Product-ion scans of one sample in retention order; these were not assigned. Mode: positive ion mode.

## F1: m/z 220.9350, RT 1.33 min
84.960:2%
87.028:2%
90.977:54%
91.054:27%
111.970:3%
118.042:4%
119.049:88%
123.883:2%
135.044:31%
137.098:2%
161.062:2%
163.039:65%
163.078:10%
174.987:8%
176.982:5%
178.123:100%
182.985:2%
189.063:2%
196.942:3%
198.981:3%
199.999:4%

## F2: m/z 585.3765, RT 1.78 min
84.082:11%
91.078:5%
123.118:15%
125.032:5%
166.161:7%
184.173:59%
202.108:55%
203.113:10%
236.880:5%
284.190:32%
285.188:8%
288.274:5%
302.200:6%
409.928:6%
578.216:6%
585.378:100%

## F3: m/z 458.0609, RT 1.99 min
84.960:13%
98.975:13%
116.986:9%
158.999:10%
162.992:12%
219.021:10%
226.042:10%
237.032:14%
252.017:10%
254.033:92%
255.037:11%
270.028:56%
272.044:75%
273.052:11%
282.029:10%
288.039:15%
292.012:14%
294.028:100%
295.031:15%
310.022:20%
312.038:75%
313.041:11%

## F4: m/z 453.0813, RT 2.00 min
84.960:4%
176.827:4%
184.983:3%
226.042:17%
236.026:7%
252.023:16%
254.034:100%
255.040:5%
270.028:52%
272.044:83%
273.052:5%
281.286:4%
282.031:8%
288.044:23%
292.018:18%
294.029:90%
295.035:9%
310.029:18%
312.038:68%
352.044:5%
413.275:18%

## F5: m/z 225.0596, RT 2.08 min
84.960:90%
90.977:32%
102.971:15%
110.060:39%
123.947:5%
128.952:15%
138.055:61%
143.997:38%
146.963:10%
155.059:5%
161.972:16%
162.007:100%
163.005:13%
163.940:32%
165.044:5%
166.050:62%
167.056:11%
180.020:12%
181.951:24%
184.972:6%
186.958:14%
205.094:10%

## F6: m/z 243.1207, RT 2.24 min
84.961:3%
162.010:11%
179.111:3%
192.912:4%
193.056:3%
193.911:3%
197.015:24%
215.026:13%
220.909:4%
220.996:5%
243.120:100%

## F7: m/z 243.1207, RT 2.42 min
82.903:2%
84.960:2%
105.034:3%
110.060:2%
139.871:2%
140.813:2%
162.009:2%
179.003:3%
197.012:37%
197.118:3%
198.017:2%
202.017:2%
215.023:13%
220.996:8%
243.120:100%

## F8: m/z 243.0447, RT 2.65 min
81.071:3%
84.961:5%
105.034:14%
145.117:3%
162.009:7%
179.003:7%
197.012:100%
198.018:12%
215.023:31%
220.032:4%
220.997:14%

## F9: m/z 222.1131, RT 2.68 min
84.961:4%
91.055:21%
93.071:9%
113.965:60%
119.051:42%
131.976:21%
135.046:16%
141.961:51%
155.977:34%
156.985:17%
159.972:58%
163.042:28%
163.078:14%
165.057:14%
174.995:6%
176.984:22%
177.957:25%
178.126:42%
179.128:4%
200.000:22%
200.976:39%
222.117:100%

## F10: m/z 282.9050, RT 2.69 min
80.949:6%
84.961:8%
89.061:4%
93.071:4%
124.981:4%
139.953:4%
153.065:4%
179.003:16%
197.012:100%
215.023:46%
220.029:30%
238.041:7%
260.936:6%

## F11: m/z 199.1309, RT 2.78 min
88.969:22%
90.948:8%
100.076:22%
106.980:7%
106.992:18%
107.951:9%
125.003:42%
125.963:16%
128.951:100%
131.974:14%
135.946:36%
146.962:78%
149.987:8%
153.956:24%
158.005:17%
158.961:36%
159.971:7%
176.016:11%
176.974:8%
176.986:10%
177.981:8%
199.131:44%

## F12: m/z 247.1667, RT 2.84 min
84.961:2%
124.087:24%
125.092:2%
178.120:23%
179.126:5%
205.131:100%
206.135:31%
207.138:3%

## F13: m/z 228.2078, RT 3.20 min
83.007:9%
84.960:38%
105.936:12%
128.952:30%
146.963:17%
148.062:13%
148.089:20%
151.113:10%
163.943:100%
163.967:11%
166.002:17%
170.083:14%
177.020:12%
179.189:12%
181.953:63%
183.152:23%
186.959:46%
198.162:12%
222.179:12%

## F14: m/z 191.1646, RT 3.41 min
80.946:4%
100.025:4%
105.071:16%
105.963:41%
107.960:28%
110.010:10%
116.966:44%
128.019:70%
129.022:6%
133.065:72%
139.982:65%
140.032:12%
140.984:5%
146.032:12%
149.955:12%
154.971:5%
165.064:59%
167.977:100%
168.027:11%
168.980:6%
169.962:7%
169.976:8%

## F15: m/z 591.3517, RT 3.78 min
90.977:3%
105.071:3%
117.071:3%
142.060:3%
233.136:14%
234.137:3%
243.904:3%
278.190:100%
279.193:25%
490.822:4%
505.510:3%

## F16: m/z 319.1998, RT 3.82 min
80.948:8%
257.109:12%
275.122:5%
293.986:7%
319.198:100%

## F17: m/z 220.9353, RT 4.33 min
84.961:2%
87.045:2%
90.977:100%
91.055:12%
111.969:3%
116.003:3%
119.049:33%
133.065:2%
135.046:7%
138.959:2%
139.964:2%
157.975:3%
161.098:2%
163.039:26%
163.078:12%
174.986:3%
178.123:41%
199.998:3%

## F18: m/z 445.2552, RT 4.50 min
79.055:1%
91.055:1%
105.070:44%
106.074:2%
119.087:4%
129.072:2%
132.083:1%
133.065:17%
143.088:5%
159.106:2%
160.113:2%
161.134:2%
171.106:1%
171.120:4%
188.144:100%
189.150:14%
206.156:2%
288.094:1%
309.201:1%
357.686:1%
368.213:7%
416.742:1%

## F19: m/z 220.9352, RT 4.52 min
84.960:3%
90.977:100%
91.055:8%
111.969:2%
116.003:3%
119.049:35%
134.013:2%
135.046:11%
157.976:3%
158.015:2%
162.933:2%
163.039:24%
163.076:15%
174.987:2%
176.982:2%
178.123:36%
179.095:2%

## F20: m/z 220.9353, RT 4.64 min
84.961:3%
90.977:100%
91.055:10%
107.049:22%
109.102:3%
111.081:3%
111.970:5%
117.071:3%
119.049:37%
129.981:2%
134.014:3%
135.046:9%
149.061:7%
153.981:3%
161.098:8%
163.039:27%
163.078:11%
165.093:2%
166.089:11%
175.074:2%
178.123:33%
193.162:9%

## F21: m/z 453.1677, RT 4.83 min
214.161:1%
453.168:100%

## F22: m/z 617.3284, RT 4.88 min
87.871:2%
90.978:2%
108.001:2%
114.916:2%
117.071:3%
143.088:10%
145.057:2%
155.087:5%
157.102:36%
158.110:12%
170.098:4%
195.119:3%
223.149:2%
240.175:100%
241.178:21%
288.925:5%
300.200:10%
301.310:3%
342.232:2%
342.756:2%
540.291:3%

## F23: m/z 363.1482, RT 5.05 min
90.977:13%
149.025:5%
158.966:6%
163.896:1%
173.810:1%
226.955:1%
322.737:1%
323.125:5%
323.159:100%
324.164:13%
335.153:18%
336.162:5%
353.170:5%
363.153:2%

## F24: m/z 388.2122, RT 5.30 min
90.977:7%
105.034:5%
109.102:6%
163.077:28%
184.889:100%
185.891:7%
199.099:19%
223.099:10%
225.045:7%
241.109:10%
243.894:5%
252.876:42%
253.879:6%
256.264:62%

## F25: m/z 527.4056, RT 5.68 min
83.050:4%
89.061:18%
133.088:13%
156.068:23%
163.113:6%
182.046:4%
184.061:28%
190.125:4%
202.074:15%
210.115:5%
236.128:37%
238.108:100%
239.111:26%
242.103:5%
254.138:44%
255.147:6%
256.121:5%
296.189:4%
310.206:15%
312.183:9%
314.197:9%
327.205:4%

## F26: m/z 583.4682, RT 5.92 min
85.102:13%
87.045:4%
89.060:58%
131.108:10%
133.088:10%
177.114:5%
190.125:13%
197.083:5%
208.136:12%
218.121:4%
236.128:56%
237.136:11%
238.111:10%
254.114:5%
254.139:100%
255.142:28%
257.249:5%
281.297:4%
282.283:11%
366.269:9%
447.356:9%
583.472:9%

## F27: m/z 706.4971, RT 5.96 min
80.055:4%
102.068:7%
117.091:7%
124.081:5%
146.094:4%
168.107:3%
327.078:17%
383.141:43%
384.144:9%
439.203:74%
440.207:17%
495.266:100%
496.269:27%
497.272:4%
551.328:55%
552.332:15%
577.516:6%
607.391:65%
608.395:22%
609.399:4%
663.454:46%
664.457:16%

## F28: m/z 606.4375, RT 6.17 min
148.078:4%
175.114:4%
189.130:4%
192.068:8%
216.142:5%
217.123:7%
235.136:4%
258.149:9%
262.149:6%
276.159:34%
277.163:8%
304.154:27%
305.163:7%
322.165:100%
323.168:23%
388.292:4%
434.290:29%
435.293:7%
495.276:5%
546.417:7%
547.429:4%
606.436:13%

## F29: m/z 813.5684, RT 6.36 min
87.045:6%
89.061:5%
102.068:8%
115.077:4%
117.091:12%
124.081:6%
133.086:4%
146.094:5%
168.109:4%
184.074:5%
435.255:5%
447.217:9%
448.230:4%
461.234:18%
462.239:13%
463.252:4%
507.275:10%
533.255:4%
534.262:35%
535.270:100%
536.274:38%
813.567:53%

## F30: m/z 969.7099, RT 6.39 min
80.055:7%
81.071:27%
87.045:17%
89.061:18%
91.058:7%
95.086:25%
102.069:21%
109.102:4%
117.092:20%
124.082:6%
133.087:6%
146.095:6%
167.058:7%
168.109:12%
175.135:7%
447.350:5%
621.490:23%
622.500:7%
901.725:100%
902.728:64%
903.756:16%
929.884:5%

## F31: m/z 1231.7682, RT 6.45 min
203.146:7%
219.174:100%
220.182:23%
259.173:18%
260.176:20%
301.181:14%
369.204:25%
370.211:7%
413.237:9%
427.252:6%
631.411:14%
703.437:18%
719.422:8%
733.443:7%
937.572:7%
993.617:5%
994.624:8%
1119.634:11%
1157.694:31%
1158.703:26%
1198.776:29%
1199.773:30%

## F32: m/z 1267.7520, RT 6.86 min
82.886:2%
89.060:2%
117.092:3%
203.146:4%
219.175:100%
220.178:18%
440.974:3%
700.383:3%
801.278:3%
921.596:5%
944.854:3%
1199.774:55%
1200.775:37%
1201.796:6%

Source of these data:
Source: Zea mays
MS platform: Q-Exactive
Preparation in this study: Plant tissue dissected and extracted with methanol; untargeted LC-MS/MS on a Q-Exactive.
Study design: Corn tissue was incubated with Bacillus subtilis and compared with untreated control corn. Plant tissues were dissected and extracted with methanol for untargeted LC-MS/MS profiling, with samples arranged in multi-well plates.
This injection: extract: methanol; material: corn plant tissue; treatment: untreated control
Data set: Corn-Bacillus Interaction V
